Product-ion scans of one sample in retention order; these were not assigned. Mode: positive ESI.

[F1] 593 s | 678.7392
strong (>30%): 664.6240 280.2630 262.2525 298.2736 117.0907
medium (5-30%): 646.6121 175.1326 108.0872 665.6302 233.1748

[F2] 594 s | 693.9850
strong (>30%): 117.0912 496.3332 175.1344 554.3725 467.3186 583.3943 447.2923 409.2657 525.8556 525.3486

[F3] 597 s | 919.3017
strong (>30%): 919.3021
medium (5-30%): 117.0911 175.1341 496.3342 554.8774 233.1755 99.0797 244.1670 438.2880 613.4360

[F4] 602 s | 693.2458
strong (>30%): 117.0923 438.2899 496.3304 467.3117 612.4121 409.2643 233.1750 525.3437 563.3785 175.1325

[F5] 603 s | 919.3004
strong (>30%): 919.3058
medium (5-30%): 117.0908 233.1750 175.1329 525.3508 438.2875 554.3738 583.3908 496.3325 467.3177

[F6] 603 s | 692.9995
strong (>30%): 525.3487 409.2622 496.3270 117.0926 438.2862 583.3961 583.8941 438.7903 554.3708 380.2482

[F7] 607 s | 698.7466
strong (>30%): 695.2249 695.4746 695.7283 695.9792
medium (5-30%): 696.2300 175.1299 694.9780 233.1740 696.4808 583.3978

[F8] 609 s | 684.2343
strong (>30%): 664.6230 280.2628 298.2752 262.2534 665.6298 108.0859
medium (5-30%): 186.1229 117.0906 467.3083 646.6131

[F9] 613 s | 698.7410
strong (>30%): 695.4758 695.2259 695.7259
medium (5-30%): 695.9754 694.9731 108.0850 696.2274 117.0910 175.1329 447.2898

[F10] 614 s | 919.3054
strong (>30%): 919.3040
medium (5-30%): 117.0907 175.1326 525.3530 641.4374 108.0859 233.1734 583.4005 612.4117 496.3305

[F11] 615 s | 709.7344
strong (>30%): 709.7375
medium (5-30%): 525.3458 117.0912 612.4181 203.0533 409.2663 695.2222 679.4646 496.3311 621.4160

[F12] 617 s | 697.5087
strong (>30%): 695.2246 695.4747 694.9727 695.7274
medium (5-30%): 695.9770 117.0926 525.3527 554.3738 438.2865 583.3929

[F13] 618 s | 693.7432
strong (>30%): 117.0912 175.1318 438.2877 313.1986 447.2933 190.9024 233.1747 409.2681 612.9149 115.0740

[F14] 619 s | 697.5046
strong (>30%): 695.2238 695.4762 694.9767 695.7245
medium (5-30%): 695.9760 409.2693 438.2881 175.1321 108.0858 190.9016

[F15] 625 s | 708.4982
strong (>30%): 203.0567 496.3344 467.3065 380.2437 525.3498 409.2584 554.3685 438.7955 117.0921 389.2479

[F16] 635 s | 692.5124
strong (>30%): 117.0917 108.0862 190.9019 233.1732 175.1331 496.3284 438.2870 115.0765 409.2694 380.2476

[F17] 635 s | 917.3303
strong (>30%): 117.0910 175.1333 496.3310
medium (5-30%): 157.1198 233.1764 467.3087 115.0751 108.0842 409.2680 99.0813

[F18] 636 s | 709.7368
strong (>30%): 709.7364
medium (5-30%): 583.3972 641.4338 612.4117 496.3299 409.2718 525.3478 438.2820 525.8603 554.3677

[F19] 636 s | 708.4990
strong (>30%): 467.3116 496.3285 496.8349 583.8981 467.8136 117.0914 438.2878 380.2404 468.3080 554.3775

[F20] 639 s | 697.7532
strong (>30%): 695.2233 695.4754 694.9732 695.7245
medium (5-30%): 117.0928 695.9712 438.2884 175.1315 467.3072 409.2650

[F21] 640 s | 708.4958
strong (>30%): 496.3340 583.3937 467.3052 612.4146 525.3519 641.9399 438.7890 409.2682 525.8545 117.0898

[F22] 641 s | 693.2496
strong (>30%): 117.0904 175.1316 108.0852 190.9023 233.1773 115.0759 157.1221
medium (5-30%): 99.0804 380.2472 409.2650

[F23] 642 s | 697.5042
strong (>30%): 695.2246 695.4756 694.9744 695.7289
medium (5-30%): 695.9811 108.0865 175.1332 117.0905 438.2888 233.1730

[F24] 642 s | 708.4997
strong (>30%): 467.3091 117.0930 612.4174 438.2821 583.3862 496.3277 467.8143 554.8718 525.8544 679.4568

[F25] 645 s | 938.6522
strong (>30%): 938.6493
medium (5-30%): 583.3921 496.3304 525.3549 117.0919 554.3694 175.1335 409.2634 467.3054 641.9374

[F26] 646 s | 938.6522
strong (>30%): 938.6506
medium (5-30%): 467.3054 525.3478 117.0922 438.2840 612.4094 670.4546 583.3986 233.1753
weak (<5%): 157.1031

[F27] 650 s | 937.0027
strong (>30%): 117.0910 554.3734 496.3271 467.3129 525.3541 583.3895 612.9131 409.2716 670.4510 525.8516

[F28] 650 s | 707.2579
strong (>30%): 438.2865 525.3478 467.3096 409.2682 583.3890 554.3729 641.4357 467.8089 380.2462 612.4083

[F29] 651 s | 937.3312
strong (>30%): 525.3491 554.3770 496.3343 117.0907 175.1333 583.8908 467.3140 612.4113 641.4337 583.3904

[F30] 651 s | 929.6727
strong (>30%): 467.3091 496.3302 583.3932 438.2861 525.3497 175.1337 554.3697 117.0903 409.2677 554.8729

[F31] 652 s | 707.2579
strong (>30%): 409.2674 438.2850 467.3099 525.3529 554.3763 380.2448 612.4158 435.2890 438.7901 454.9691

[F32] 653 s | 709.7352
strong (>30%): 709.7351
medium (5-30%): 409.2639 583.3930 554.3741 525.3516 438.2874 612.4150
weak (<5%): 380.2424 117.0913 525.8486

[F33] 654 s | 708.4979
strong (>30%): 438.2864 554.3702 525.3497 409.2631 467.3123 583.3880 641.4344 496.3318 554.8748 496.8318

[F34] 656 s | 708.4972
strong (>30%): 438.2895 496.3304 641.4343 554.3710 612.4152 409.2632 583.3938 467.3107 438.7891 525.3560

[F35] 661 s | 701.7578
strong (>30%): 438.2886 467.3080 554.3721 108.0865 409.2668 525.3519 380.2476 117.0910 175.1327 583.3899

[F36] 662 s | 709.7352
strong (>30%): 709.7353
medium (5-30%): 438.2864 525.3519 554.3734 409.2666 496.3264 612.4133 467.3076
weak (<5%): 583.3923 525.8505

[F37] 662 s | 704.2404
strong (>30%): 409.2654 467.3110 438.2883 554.3686 380.2451 496.3274 525.3501 447.2933 415.9403 612.4130

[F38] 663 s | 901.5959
strong (>30%): 901.5983
medium (5-30%): 175.1307 117.0918 899.6219 899.9495 166.1277 447.2973 649.4144 115.0777 157.1249

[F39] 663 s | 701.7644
strong (>30%): 467.3096 409.2664 438.2859 525.3507 496.3307 380.2447 447.2951 583.3914 554.3733 186.1245

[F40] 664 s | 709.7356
strong (>30%): 709.7362
medium (5-30%): 467.3083 525.3498 409.2668 438.2854 612.4132 583.3936 554.3732 496.3280
weak (<5%): 583.8961

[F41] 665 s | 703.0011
strong (>30%): 409.2683 438.2874 467.3100 380.2459 496.3270 525.3517 415.9392 583.3946 117.0908 554.3755

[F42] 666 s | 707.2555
strong (>30%): 409.2668 496.3314 438.2882 380.2466 525.3521 612.4161 467.3101 583.3900 554.3717 641.4337

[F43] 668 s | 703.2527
strong (>30%): 409.2661 438.2881 496.3300 380.2469 554.3704 467.3094 525.3546 583.3950 447.2928 435.2865

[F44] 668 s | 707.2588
strong (>30%): 496.3303 583.3920 438.2898 467.3091 409.2679 525.3500 554.3694 380.2450 612.4151 641.4322

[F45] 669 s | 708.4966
strong (>30%): 438.2897 467.3089 496.3285 525.3516 554.3701 409.2653 583.3912 380.2462 612.4140 641.9359

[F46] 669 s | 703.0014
strong (>30%): 438.2853 409.2685 467.3089 496.3295 525.3495 435.2866 554.3699 380.2479 612.4134 583.3939

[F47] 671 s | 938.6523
strong (>30%): 938.6509
medium (5-30%): 525.3513 583.3945 438.2879 467.3100 554.3724 496.3293
weak (<5%): 612.4139 409.2643 641.4329

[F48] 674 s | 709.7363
strong (>30%): 709.7355
medium (5-30%): 525.3511 554.3740 583.3945
weak (<5%): 438.2879 467.3079 409.2685 641.4384 612.4138 554.8726

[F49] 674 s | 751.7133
strong (>30%): 709.7358 709.9844 709.4861 710.2414 710.4860
medium (5-30%): 710.9882
weak (<5%): 709.4249

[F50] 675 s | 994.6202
strong (>30%): 938.6505 938.9828 938.3171 939.3188
medium (5-30%): 939.6506 939.9983
weak (<5%): 940.3372 937.9532 938.4913 525.3499

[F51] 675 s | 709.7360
strong (>30%): 709.7355
medium (5-30%): 525.3516 554.3710 438.2884 496.3311
weak (<5%): 583.3921 467.3101 409.2682 612.4131 641.4357

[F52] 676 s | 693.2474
strong (>30%): 117.0905 175.1325 678.6392 467.3057 157.1220 583.3878 447.2922 409.2657 563.3740 429.2835

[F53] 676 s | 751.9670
strong (>30%): 709.7366 709.9883 709.4864 710.2332
medium (5-30%): 710.4918 710.7319
weak (<5%): 190.8996

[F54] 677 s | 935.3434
strong (>30%): 496.3284 525.3527 612.4161 467.3094 438.2882 583.3924 554.3736 641.4364 496.8330 554.8740

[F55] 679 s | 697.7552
strong (>30%): 695.4761 695.2231 694.9740 695.7249
medium (5-30%): 695.9797 409.2656 117.0913 108.0858 467.3112 496.3259

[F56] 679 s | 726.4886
strong (>30%): 709.7382 709.9871 710.2368 709.4875 710.4938
medium (5-30%): 685.4382 724.2517 686.4418 724.5035 724.7529

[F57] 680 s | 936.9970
strong (>30%): 467.3091 525.3502 583.3914 554.3723 496.3306 438.2884 612.4131 612.9133 409.2680 641.4366

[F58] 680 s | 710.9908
strong (>30%): 709.4850
medium (5-30%): 525.3508 496.3284 554.3701 467.3084 438.2866
weak (<5%): 583.3941 641.4351 612.4130 710.9890

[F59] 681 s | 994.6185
strong (>30%): 938.6501 938.9860 938.3177 939.3190
medium (5-30%): 939.6503 939.9833
weak (<5%): 938.5075 938.0420 200.2378 919.6308

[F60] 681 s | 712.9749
strong (>30%): 709.7360 709.9877 710.2372 709.4843
medium (5-30%): 710.4880 710.7391
weak (<5%): 710.9891

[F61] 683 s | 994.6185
strong (>30%): 938.6512 938.9849 938.3170 939.3209
medium (5-30%): 939.6599 939.9873
weak (<5%): 938.8470 940.3322 938.7819 937.9158

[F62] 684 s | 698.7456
strong (>30%): 695.2281 695.4783 695.7292 409.2661 108.0861 496.3311 438.2867 525.3530 467.3083 554.3716

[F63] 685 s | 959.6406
strong (>30%): 959.6393 938.6507 938.9869 938.3146
medium (5-30%): 939.3203 939.6459 957.6487 957.9967 649.4197 939.9885

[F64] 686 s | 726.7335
strong (>30%): 709.9874 709.7366 709.4833 710.2361
medium (5-30%): 710.4929 685.4308 723.9982 724.4866 724.2435 724.7446

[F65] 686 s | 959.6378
strong (>30%): 959.6367 938.6504 938.9850 938.3130 939.3219
medium (5-30%): 939.6448 957.9971 957.6633 533.3307 939.9908

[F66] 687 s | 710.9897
strong (>30%): 709.4843
medium (5-30%): 467.3083 583.3927 525.3514 496.3311 438.2887 710.9918 612.4148 554.3713
weak (<5%): 641.4322

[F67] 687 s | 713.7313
strong (>30%): 710.2376 709.9860 710.4883 710.7385
medium (5-30%): 709.7361 710.9891
weak (<5%): 711.2386

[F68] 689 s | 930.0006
strong (>30%): 496.3304 467.3093 525.3519 438.2896 583.3907 612.4101 409.2672 554.3734 641.4345 670.4553

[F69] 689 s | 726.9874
strong (>30%): 709.7374 709.9853 709.4854 710.2361
medium (5-30%): 710.4841 685.4340 723.9958 724.2443 724.4999 710.7336

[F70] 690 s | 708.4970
strong (>30%): 496.3304 467.3092 554.3704 525.3517 438.2892 612.4140 583.3912 409.2680 641.4335 583.8938

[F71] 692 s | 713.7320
strong (>30%): 710.2372 709.9873 710.4880
medium (5-30%): 710.7401 709.7359 710.9904
weak (<5%): 711.2375

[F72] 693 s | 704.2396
strong (>30%): 438.2886 409.2676 554.3725 525.3525 583.3904 467.3093 496.3300 380.2466 612.4155 435.2876

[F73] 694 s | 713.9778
strong (>30%): 710.4887 710.2380 710.7382
medium (5-30%): 710.9901 709.9843 711.2407 709.7397
weak (<5%): 711.4882 709.4839 467.3123

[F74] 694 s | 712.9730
strong (>30%): 709.7360 709.9872 710.2382 709.4855 710.4885
medium (5-30%): 710.7401
weak (<5%): 710.9910

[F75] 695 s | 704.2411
strong (>30%): 438.2897 409.2667 467.3091 496.3296 525.3522 583.3918 554.3711 380.2458 612.4131 641.4330

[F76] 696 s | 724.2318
strong (>30%): 709.7355 709.9857 709.4827 710.2383
medium (5-30%): 710.4877 685.4319 710.7444 721.0068 496.3268 686.4384

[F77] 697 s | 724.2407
strong (>30%): 709.7366 709.9882 709.4815 710.2411
medium (5-30%): 724.2507 710.4865 685.4333 720.9991 583.3910 720.7410

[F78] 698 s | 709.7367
strong (>30%): 709.7361
weak (<5%): 525.3495 496.3292 554.3727 583.3937 438.2902 467.3097 641.4354 612.4156 409.2667

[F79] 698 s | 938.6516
strong (>30%): 938.6514
weak (<5%): 525.3500 583.3928 554.3727 496.3313 612.4161 467.3089 641.4363 438.2876 670.4554

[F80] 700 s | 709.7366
strong (>30%): 709.7360
weak (<5%): 525.3500 554.3721 583.3934 438.2896 467.3091 496.3300 612.4136 409.2672 583.8961

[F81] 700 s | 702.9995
strong (>30%): 467.3092 409.2680 438.2885 525.3500 380.2464 496.3300 554.3718 583.3933 435.2852 447.2920

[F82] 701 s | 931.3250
strong (>30%): 438.2884 554.3724 525.3517 467.3089 583.3930 496.3291 409.2683 612.4144 641.4379 670.4535

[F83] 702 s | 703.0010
strong (>30%): 409.2671 435.2871 467.3091 438.2869 583.3914 554.3720 380.2460 496.3309 525.3515 438.7896

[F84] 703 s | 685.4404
strong (>30%): 685.4373
weak (<5%): 117.0920

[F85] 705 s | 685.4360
strong (>30%): 685.4365

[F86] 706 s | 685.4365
strong (>30%): 685.4363

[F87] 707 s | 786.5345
strong (>30%): 124.0874
medium (5-30%): 125.0829 709.7382 551.3333 607.3925 709.9884 663.4479 123.0912 710.2416 495.2621

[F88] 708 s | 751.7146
strong (>30%): 709.7380 709.9860 709.4836 710.2389 710.4835
medium (5-30%): 710.7438 709.6529 735.5137 607.3958
weak (<5%): 685.4280

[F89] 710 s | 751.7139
strong (>30%): 709.7330 709.9870 709.4855 710.2339
medium (5-30%): 710.4866 710.7386 710.9905 709.8497
weak (<5%): 735.2540 749.5157

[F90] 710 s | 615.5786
strong (>30%): 615.5786
weak (<5%): 615.4925

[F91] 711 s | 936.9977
strong (>30%): 525.3500 554.3722 467.3090 496.3300 583.3930 612.4126 438.2874 641.4341 670.4568 496.8329

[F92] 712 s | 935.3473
strong (>30%): 554.3712 525.3524 641.4365 467.3096 496.3302 612.4140 438.2880 583.3918 612.9149 554.8742

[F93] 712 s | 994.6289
strong (>30%): 938.6503 938.9852 938.3146 939.3214
medium (5-30%): 939.6540 939.9962
weak (<5%): 940.3246 938.5612 939.7869 938.7643

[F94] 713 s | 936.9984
strong (>30%): 496.3300 554.3723 612.4147 525.3516 583.3943 438.2863 467.3088 641.4348 583.8976 641.9384

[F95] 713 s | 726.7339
strong (>30%): 709.7375 709.9890 685.4366 709.4868 724.2474 710.2375 724.4977
medium (5-30%): 686.4412 724.7494 710.4846

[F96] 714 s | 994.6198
strong (>30%): 938.6500 938.9836 938.3179 939.3206
medium (5-30%): 939.6552 939.9953
weak (<5%): 940.3380 938.1888 938.7503 938.4879

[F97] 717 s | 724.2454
strong (>30%): 709.7348 709.9866 709.4826 724.2466 710.2378 685.4363
medium (5-30%): 710.4846 686.4410 710.7446 583.3932

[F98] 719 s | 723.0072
strong (>30%): 709.7345 709.4856 709.9861 710.2352
medium (5-30%): 685.4357 710.4873 686.4425 554.3682 710.7396 409.2626

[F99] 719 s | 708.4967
strong (>30%): 525.3519 438.2874 612.4133 554.3738 583.3947 467.3089 496.3309 409.2677 641.4360 554.8737

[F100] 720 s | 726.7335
strong (>30%): 709.7363 709.9862 724.4974 709.4844 724.2482 710.2358 723.9993 724.7504
medium (5-30%): 685.4362 710.4853

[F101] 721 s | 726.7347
strong (>30%): 709.7362 724.2479 709.9869 709.4852 724.4971 710.2376 723.9926 724.7465
medium (5-30%): 685.4395 725.0022

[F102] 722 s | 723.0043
strong (>30%): 709.7349 709.4846 709.9880 710.2377
medium (5-30%): 685.4344 710.4916 409.2693 467.3070 525.3521 710.7364

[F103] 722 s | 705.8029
strong (>30%): 467.3090 496.3304 409.2671 525.3517 583.3938 554.3743 438.2882 612.4130 380.2459 641.4348

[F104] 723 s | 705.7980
strong (>30%): 554.3714 525.3513 496.3300 438.2880 467.3099 583.3920 612.4142 409.2684 380.2465 641.4341

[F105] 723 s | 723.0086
strong (>30%): 709.7380 709.9879 709.4859 710.2385 685.4353
medium (5-30%): 710.4918 686.4444 612.4140 438.2878 525.8543

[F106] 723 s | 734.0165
strong (>30%): 709.7328 709.9936 710.2397 612.4225 554.3737 132.1036 670.4550 583.3916 709.4984 186.1252

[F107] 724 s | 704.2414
strong (>30%): 525.3517 496.3304 380.2472 438.2885 409.2681 554.3750 583.3930 467.3101 612.4129 415.9400

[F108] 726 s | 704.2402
strong (>30%): 467.3087 525.3509 438.2885 496.3305 409.2674 380.2453 612.4142 554.3729 583.3939 415.9400

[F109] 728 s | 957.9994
strong (>30%): 958.0009 938.6520 938.9817 938.3165 939.3190
medium (5-30%): 939.6530 641.4349 939.9829 583.3991 583.8941

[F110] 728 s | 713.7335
strong (>30%): 710.2372 709.9868 710.4882
medium (5-30%): 710.7406 709.7347 710.9897
weak (<5%): 711.2396

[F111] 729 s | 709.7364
strong (>30%): 709.7364
weak (<5%): 554.3713 525.3517 496.3289 438.2885 583.3922 467.3094 409.2668 612.4137 641.4327

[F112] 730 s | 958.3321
strong (>30%): 938.6505 958.3351 938.9879 938.3130 939.3199
medium (5-30%): 939.6591 467.3063 583.3936 554.3735 612.9135

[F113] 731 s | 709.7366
strong (>30%): 709.7363
weak (<5%): 525.3527 467.3104 554.3740 496.3304 583.3940 438.2892 612.4139 409.2678 641.4347

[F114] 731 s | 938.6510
strong (>30%): 938.6508
weak (<5%): 583.3940 554.3729 525.3524 438.2877 496.3298 612.4122 467.3094 641.4359 641.9378

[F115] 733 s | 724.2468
strong (>30%): 724.2451 709.7358 709.9871 709.4812
medium (5-30%): 710.2365 685.4351 710.4957 583.3939 496.3303 525.3518

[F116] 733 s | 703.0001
strong (>30%): 438.2868 467.3084 496.3284 409.2647 435.2860 380.2459 612.4117 525.3499 473.9767 641.4387

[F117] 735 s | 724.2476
strong (>30%): 724.2466 709.7374 709.4860 709.9860
medium (5-30%): 710.2376 710.4869 685.4403 525.3513 710.7343
weak (<5%): 554.3737

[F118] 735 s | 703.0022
strong (>30%): 438.2883 409.2690 525.3517 467.3125 435.2859 554.3740 496.3315 583.3932 415.9412 473.9803

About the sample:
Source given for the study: food fermentation metagenome
Instrument: maXis
Preparation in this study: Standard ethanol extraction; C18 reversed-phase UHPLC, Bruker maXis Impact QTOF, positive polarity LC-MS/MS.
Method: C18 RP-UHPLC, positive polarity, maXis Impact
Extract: ethanol
Data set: GFOP - Food - Plate18 fermentedLQ
Tags: Global FoodOmics, GFOP, food, fermented, liquid, beverage
Repository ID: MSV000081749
